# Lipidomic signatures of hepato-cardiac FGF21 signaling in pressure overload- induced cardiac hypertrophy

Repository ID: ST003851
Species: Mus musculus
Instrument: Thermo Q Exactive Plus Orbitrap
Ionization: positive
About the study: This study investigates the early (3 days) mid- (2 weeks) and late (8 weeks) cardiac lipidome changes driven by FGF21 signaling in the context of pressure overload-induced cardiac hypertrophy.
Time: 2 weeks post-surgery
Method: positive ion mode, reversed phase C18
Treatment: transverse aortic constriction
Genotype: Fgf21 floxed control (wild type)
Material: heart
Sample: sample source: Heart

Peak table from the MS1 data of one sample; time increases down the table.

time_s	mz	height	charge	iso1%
478	818.5648	3.1e5	-	-
478	844.6181	2.7e5	1	41
478	238.2272	1.1e5	-	-
478	875.6431	9.9e4	-	-
478	660.4892	9.4e4	-	-
478	290.1591	8.8e4	-	-
478	362.2164	8.0e4	-	-
480	224.1276	1.6e6	1	16
480	796.5253	1.5e6	1	51
480	740.6034	4.9e5	1	50
480	868.6532	2.0e5	-	-
480	704.5169	7.3e4	-	-
481	1209.7830	2.0e5	1	67
481	816.6200	1.5e5	-	-
481	502.3154	1.4e5	-	-
481	186.1962	9.3e4	-	-
481	458.4711	8.8e4	-	-
481	496.4201	8.1e4	-	-
481	867.6385	7.6e4	-	-
482	194.1173	4.3e5	-	-
482	274.2733	2.9e5	-	-
482	840.5654	2.0e5	-	-
482	482.4044	1.4e5	-	-
482	864.6212	1.2e5	-	-
482	460.2683	1.1e5	-	-
482	468.3889	1.1e5	-	-
482	446.3105	9.9e4	-	-
482	474.2842	8.6e4	-	-
482	418.2792	8.5e4	-	-
482	462.3056	8.3e4	-	-
482	593.5410	7.3e4	-	-
483	880.6548	1.6e5	-	-
483	334.2216	9.0e4	-	-
483	302.1955	7.8e4	-	-
483	402.2481	7.7e4	-	-
483	374.3409	7.5e4	-	-
484	169.1696	1.2e6	-	-
484	617.5502	1.4e5	-	-
484	388.2533	1.3e5	-	-
484	318.1904	1.2e5	-	-
484	222.1120	1.1e5	-	-
484	290.2681	1.1e5	-	-
484	167.1176	1.0e5	-	-
484	388.2685	1.0e5	-	-
484	404.2636	9.3e4	-	-
484	448.2896	7.5e4	-	-
484	167.1064	7.4e4	-	-
485	333.3336	1.6e6	-	-
485	768.5466	1.6e6	-	-
485	591.5343	8.8e5	1	42
485	780.5747	4.1e5	1	47
485	625.5190	2.1e5	-	-
485	184.1805	1.9e5	-	-
485	438.3781	1.5e5	-	-
485	158.1537	1.3e5	-	-
485	242.2837	1.3e5	-	-
485	424.3625	1.1e5	-	-
485	828.5509	1.0e5	-	-
485	452.3939	9.5e4	-	-
485	845.5846	7.8e4	-	-
485	267.1584	7.7e4	-	-
486	706.5405	3.3e5	1	54
486	805.6419	2.5e5	1	54
486	424.4867	1.8e5	-	-
486	1492.1083	1.6e5	1	67
486	867.6577	1.3e5	-	-
486	376.2323	1.1e5	-	-
486	346.2217	1.0e5	-	-
486	609.5240	1.0e5	-	-
486	156.1381	9.6e4	-	-
486	360.2373	9.4e4	-	-
486	837.6465	9.2e4	-	-
486	196.1329	8.9e4	-	-
488	754.5387	5.7e5	1	42
488	764.5577	5.5e5	1	48
488	788.5198	4.8e5	1	46
488	719.6060	4.0e5	1	46
488	772.5277	3.9e5	1	46
488	800.6281	3.7e5	1	63
488	848.6145	3.2e5	1	61
488	458.3754	2.6e5	1	29
488	368.4242	2.3e5	-	-
488	1484.1411	1.9e5	1	83
488	173.2010	1.5e5	-	-
488	152.0704	1.2e5	-	-
488	364.2322	9.4e4	-	-
488	374.2530	9.2e4	-	-
488	512.4153	8.4e4	-	-
488	332.2060	8.4e4	-	-
488	328.1958	7.9e4	-	-
489	632.5248	7.3e5	-	-
489	388.3928	4.3e5	-	-
489	826.6439	2.3e5	-	-
489	212.2117	2.2e5	-	-
489	344.2271	1.7e5	-	-
489	214.2274	1.2e5	-	-
489	372.2221	9.2e4	-	-
489	362.2528	8.7e4	-	-
489	366.2479	8.0e4	-	-
489	829.5537	7.3e4	-	-
490	171.1852	1.1e6	-	-
490	186.0578	4.9e5	-	-
490	178.1587	1.5e5	-	-
490	376.2686	7.5e4	-	-
491	178.1223	1.8e5	-	-
491	853.6412	1.7e5	-	-
491	879.6212	1.6e5	1	39
491	935.6847	1.4e5	1	55
491	362.3683	1.3e5	-	-
491	656.5246	1.3e5	-	-
491	230.2474	1.0e5	-	-
491	432.2949	8.7e4	-	-
491	348.2373	8.0e4	-	-
491	635.5414	7.5e4	-	-
493	164.1431	4.3e5	-	-
493	830.6387	4.2e5	1	54
493	852.6584	2.7e5	1	59
493	354.2841	2.7e5	-	-
493	921.6686	2.1e5	1	64
493	534.3893	2.0e5	-	-
493	162.0758	1.5e5	-	-
493	932.6219	1.5e5	-	-
493	826.5738	1.3e5	-	-
493	770.5602	1.3e5	-	-
493	614.4836	7.9e4	-	-
494	655.5661	2.1e5	1	43
494	851.5895	1.9e5	1	54
494	170.1730	1.8e5	-	-
494	832.5647	1.5e5	-	-
495	779.6136	4.7e5	1	47
495	878.6367	1.8e5	-	-
495	152.1067	1.3e5	-	-
495	180.1380	1.2e5	-	-
495	195.1377	7.5e4	-	-
496	800.5587	2.0e6	1	42
496	806.6067	1.3e6	1	73
496	892.6534	9.5e5	1	66
496	629.5503	5.9e5	-	-
496	385.2729	4.8e5	-	-
496	390.3100	3.1e5	-	-
496	584.2980	2.7e5	-	-
496	872.5545	2.3e5	-	-
496	892.6302	2.0e5	1	65
496	484.3837	1.4e5	-	-
498	674.5117	4.3e5	-	-
498	566.2873	2.5e5	-	-
499	208.7707	8.8e5	-	-
499	1448.0443	2.8e5	-	-
501	185.0762	5.8e5	-	-
501	836.3845	4.3e5	-	-
501	226.1196	3.2e5	-	-
501	583.5083	2.9e5	-	-
501	502.2915	2.6e5	-	-
502	833.8067	1.0e6	-	-
502	833.6044	9.6e5	-	-
502	833.5807	5.2e5	-	-
502	208.5222	3.7e5	-	-
502	484.2814	2.1e5	-	-
502	161.1070	1.8e5	-	-
503	209.0224	2.0e5	-	-
505	835.3844	9.0e5	-	-
505	209.0243	4.7e5	-	-
505	833.9270	3.4e5	-	-
505	1449.0483	3.3e5	-	-
505	834.3177	7.0e5	1	44
505	818.5703	4.0e5	-	-
505	195.1389	2.0e5	-	-
508	208.7706	1.0e6	-	-
508	704.5576	2.1e5	-	-
508	195.6581	1.6e5	-	-
510	780.5913	5.9e5	-	-
510	195.6845	2.9e5	-	-
512	195.5465	7.7e5	-	-
512	1458.0865	5.2e5	1	74
512	1478.1485	5.2e5	1	90
512	1465.1649	4.9e5	1	103
512	195.6601	3.7e5	-	-
512	195.5448	3.5e5	-	-
512	814.5613	2.8e5	-	-
512	696.5785	2.8e5	-	-
512	716.5220	2.1e5	-	-
512	178.1586	1.4e5	-	-
514	790.7734	5.8e5	1	77
514	789.7654	4.4e5	-	-
514	575.4193	3.5e5	-	-
514	186.0577	2.9e5	-	-
514	362.3681	1.6e5	-	-
514	313.2727	1.3e5	-	-
516	171.1852	8.2e5	-	-
516	809.5885	6.9e5	-	-
516	837.5452	3.7e5	-	-
516	368.4241	2.0e5	-	-
516	424.4866	1.7e5	-	-
516	240.2428	1.6e5	-	-
516	857.5632	1.6e5	-	-
516	486.5024	1.5e5	-	-
516	338.3408	1.5e5	-	-
516	337.2728	1.4e5	-	-
516	606.5531	1.4e5	-	-
516	180.1379	1.3e5	-	-
